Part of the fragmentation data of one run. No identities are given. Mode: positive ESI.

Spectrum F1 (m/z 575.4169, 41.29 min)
- mz=169.0109 int=19
- mz=212.0669 int=19
- mz=226.9489 int=18
- mz=236.9835 int=19
- mz=270.2433 int=25
- mz=327.2502 int=24
- mz=362.9276 int=18
- mz=371.1521 int=18
- mz=408.1951 int=25
- mz=411.1774 int=18
- mz=437.2368 int=57
- mz=481.9677 int=17
- mz=535.4563 int=23
- mz=566.1269 int=18
- mz=573.4003 int=14
- mz=575.4119 int=1000

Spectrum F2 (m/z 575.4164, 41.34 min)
- mz=158.9622 int=29
- mz=226.9491 int=31
- mz=265.9667 int=36
- mz=270.2402 int=23
- mz=344.9747 int=27
- mz=371.1589 int=24
- mz=437.2374 int=94
- mz=438.2369 int=25
- mz=439.2546 int=25
- mz=517.4434 int=28
- mz=527.4467 int=29
- mz=573.3897 int=32
- mz=575.4144 int=1000

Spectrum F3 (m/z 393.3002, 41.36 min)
- mz=142.9348 int=385
- mz=149.0249 int=673
- mz=238.1215 int=461
- mz=251.0485 int=1000
- mz=393.2979 int=577

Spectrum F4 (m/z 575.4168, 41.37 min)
- mz=111.1164 int=36
- mz=119.0070 int=38
- mz=164.9186 int=33
- mz=184.9804 int=42
- mz=205.1239 int=49
- mz=265.9567 int=36
- mz=298.2692 int=40
- mz=373.2636 int=38
- mz=401.2127 int=34
- mz=405.2214 int=51
- mz=437.2393 int=138
- mz=437.2975 int=34
- mz=438.2506 int=69
- mz=547.5025 int=42
- mz=573.3890 int=29
- mz=573.4259 int=67
- mz=575.4152 int=1000

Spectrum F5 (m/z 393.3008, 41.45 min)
- mz=109.0652 int=535
- mz=149.0233 int=488
- mz=153.0681 int=442
- mz=158.9721 int=488
- mz=177.0536 int=488
- mz=251.0422 int=1000
- mz=281.1702 int=395
- mz=391.1629 int=465
- mz=391.2007 int=767

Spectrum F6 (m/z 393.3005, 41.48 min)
- mz=120.9845 int=417
- mz=149.0244 int=521
- mz=167.1424 int=500
- mz=193.0828 int=417
- mz=251.0478 int=1000
- mz=252.0531 int=396
- mz=393.3017 int=666

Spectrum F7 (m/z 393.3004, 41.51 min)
- mz=120.9868 int=300
- mz=149.0242 int=314
- mz=215.0315 int=286
- mz=251.0463 int=1000
- mz=281.1823 int=471
- mz=325.2724 int=286
- mz=391.1913 int=443
- mz=393.3054 int=357

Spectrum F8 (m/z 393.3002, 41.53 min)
- mz=121.1031 int=509
- mz=149.0247 int=309
- mz=153.0751 int=327
- mz=155.0190 int=364
- mz=167.0350 int=364
- mz=206.0480 int=345
- mz=233.0345 int=527
- mz=234.0555 int=382
- mz=251.0509 int=1000
- mz=252.0546 int=782
- mz=281.1738 int=364
- mz=391.2108 int=345
- mz=393.3016 int=291

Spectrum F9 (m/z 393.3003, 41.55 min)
- mz=175.0158 int=688
- mz=251.0505 int=1000
- mz=252.0518 int=441
- mz=281.1698 int=221
- mz=327.0952 int=260
- mz=390.2033 int=260
- mz=391.2066 int=299
- mz=393.2961 int=402

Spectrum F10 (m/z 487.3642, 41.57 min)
- mz=129.9897 int=13
- mz=150.0421 int=10
- mz=176.9733 int=12
- mz=221.0610 int=10
- mz=226.9522 int=8
- mz=393.2656 int=10
- mz=445.2661 int=12
- mz=485.3111 int=7
- mz=485.3425 int=9
- mz=487.3643 int=1000

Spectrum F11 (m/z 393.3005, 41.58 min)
- mz=149.0234 int=316
- mz=153.0694 int=232
- mz=175.0160 int=221
- mz=233.0446 int=221
- mz=251.0474 int=1000
- mz=252.0429 int=147
- mz=281.1744 int=211
- mz=391.1992 int=200

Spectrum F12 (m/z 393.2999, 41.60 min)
- mz=116.0694 int=196
- mz=155.0666 int=188
- mz=251.0495 int=1000
- mz=252.0486 int=277
- mz=279.1570 int=170
- mz=281.1754 int=152
- mz=391.1863 int=223
- mz=391.2997 int=170

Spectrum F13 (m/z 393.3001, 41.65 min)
- mz=149.0192 int=350
- mz=168.0364 int=366
- mz=251.0459 int=1000
- mz=252.0506 int=283
- mz=281.1717 int=250
- mz=312.3297 int=317
- mz=391.1906 int=250
- mz=393.2976 int=383

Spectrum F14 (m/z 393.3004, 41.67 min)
- mz=109.1053 int=303
- mz=149.0251 int=652
- mz=150.0293 int=333
- mz=233.0378 int=485
- mz=251.0492 int=682
- mz=252.0506 int=349
- mz=312.3298 int=303
- mz=391.2023 int=227
- mz=393.2998 int=1000

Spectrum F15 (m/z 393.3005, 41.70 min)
- mz=95.0548 int=235
- mz=122.9263 int=206
- mz=129.0524 int=216
- mz=149.0224 int=235
- mz=186.0888 int=186
- mz=233.0306 int=245
- mz=251.0486 int=1000
- mz=252.0512 int=216
- mz=333.2729 int=216
- mz=391.1962 int=167
- mz=393.2968 int=177

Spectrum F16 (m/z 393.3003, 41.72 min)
- mz=149.0266 int=331
- mz=153.0708 int=150
- mz=158.9681 int=173
- mz=175.0338 int=181
- mz=176.0164 int=157
- mz=205.0819 int=181
- mz=227.2103 int=157
- mz=251.0473 int=1000
- mz=252.0481 int=283
- mz=259.1274 int=157
- mz=269.2722 int=189
- mz=281.1770 int=126
- mz=393.3019 int=315

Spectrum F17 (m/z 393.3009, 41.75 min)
- mz=95.0490 int=191
- mz=153.0709 int=173
- mz=221.1608 int=191
- mz=233.0348 int=164
- mz=237.1532 int=191
- mz=251.0468 int=1000
- mz=252.0514 int=282
- mz=287.1431 int=191
- mz=391.1969 int=264
- mz=393.2987 int=218

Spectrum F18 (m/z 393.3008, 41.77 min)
- mz=95.0471 int=187
- mz=139.0726 int=163
- mz=149.0264 int=138
- mz=153.0670 int=122
- mz=233.0370 int=195
- mz=251.0493 int=1000
- mz=252.0410 int=138
- mz=281.1730 int=293
- mz=293.1857 int=171
- mz=301.2103 int=154
- mz=305.1566 int=130
- mz=317.1240 int=154
- mz=391.1913 int=244
- mz=393.3064 int=228

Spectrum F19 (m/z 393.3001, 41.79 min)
- mz=129.9871 int=202
- mz=149.0253 int=184
- mz=151.0273 int=167
- mz=152.0554 int=184
- mz=153.0672 int=342
- mz=233.0397 int=219
- mz=234.0621 int=167
- mz=251.0468 int=1000
- mz=252.0497 int=369
- mz=264.1870 int=202
- mz=391.1931 int=202
- mz=393.2994 int=228

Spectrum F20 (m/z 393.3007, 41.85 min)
- mz=135.0959 int=250
- mz=153.0679 int=338
- mz=167.0323 int=262
- mz=176.0133 int=275
- mz=187.0389 int=287
- mz=202.0854 int=287
- mz=226.9567 int=237
- mz=233.0312 int=262
- mz=251.0491 int=1000
- mz=252.0486 int=687
- mz=253.1440 int=262
- mz=281.1760 int=250

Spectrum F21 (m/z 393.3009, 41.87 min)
- mz=149.0234 int=183
- mz=153.0668 int=477
- mz=251.0456 int=1000
- mz=252.0580 int=165
- mz=349.1829 int=238
- mz=377.2149 int=183
- mz=391.1974 int=293

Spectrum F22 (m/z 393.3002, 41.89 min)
- mz=247.1855 int=281
- mz=251.0496 int=1000
- mz=252.0516 int=292
- mz=281.1715 int=458
- mz=359.2999 int=240
- mz=391.1839 int=135

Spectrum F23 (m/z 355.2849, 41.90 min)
- mz=141.1155 int=56
- mz=296.2910 int=50
- mz=355.2823 int=1000

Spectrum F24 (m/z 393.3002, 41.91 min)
- mz=154.0775 int=467
- mz=168.0572 int=350
- mz=233.0320 int=317
- mz=251.0425 int=1000
- mz=252.0513 int=300
- mz=299.2844 int=333
- mz=393.2997 int=883

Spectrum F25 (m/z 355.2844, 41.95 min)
- mz=113.0618 int=81
- mz=267.0511 int=73
- mz=296.2911 int=58
- mz=340.3628 int=54
- mz=355.2823 int=1000

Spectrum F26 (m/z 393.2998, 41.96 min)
- mz=149.0264 int=715
- mz=150.0340 int=338
- mz=151.0245 int=312
- mz=185.1377 int=273
- mz=251.0453 int=1000
- mz=252.0540 int=364
- mz=281.1693 int=221
- mz=324.1446 int=260
- mz=391.1942 int=312

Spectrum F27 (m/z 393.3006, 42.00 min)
- mz=149.0226 int=1000
- mz=189.0154 int=647
- mz=226.9488 int=618
- mz=251.0466 int=735
- mz=258.1159 int=559
- mz=281.1748 int=441
- mz=391.1913 int=824

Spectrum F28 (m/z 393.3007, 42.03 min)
- mz=149.0207 int=1000
- mz=150.0262 int=387
- mz=180.9859 int=371
- mz=251.0547 int=387
- mz=275.0937 int=452
- mz=391.1925 int=323

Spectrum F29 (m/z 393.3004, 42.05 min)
- mz=120.9888 int=204
- mz=149.0239 int=1000
- mz=153.0687 int=237
- mz=168.0819 int=301
- mz=281.1733 int=215
- mz=391.1845 int=183
- mz=391.2440 int=194
- mz=393.3002 int=398

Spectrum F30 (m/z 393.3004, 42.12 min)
- mz=111.1158 int=457
- mz=149.0190 int=674
- mz=189.1649 int=413
- mz=243.1200 int=457
- mz=391.1894 int=565
- mz=393.2948 int=1000

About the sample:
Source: Pseudomonas aeruginosa
Acquired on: maXis
Preparation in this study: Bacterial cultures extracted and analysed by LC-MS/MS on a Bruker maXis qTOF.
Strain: PAO1 phzF2 transposon mutant
Genotype: phzF2 transposon insertion mutant
Treatment: pyocyanin
Project: Paeruginosa PAO1 - PhzF2 metabolomics
Repository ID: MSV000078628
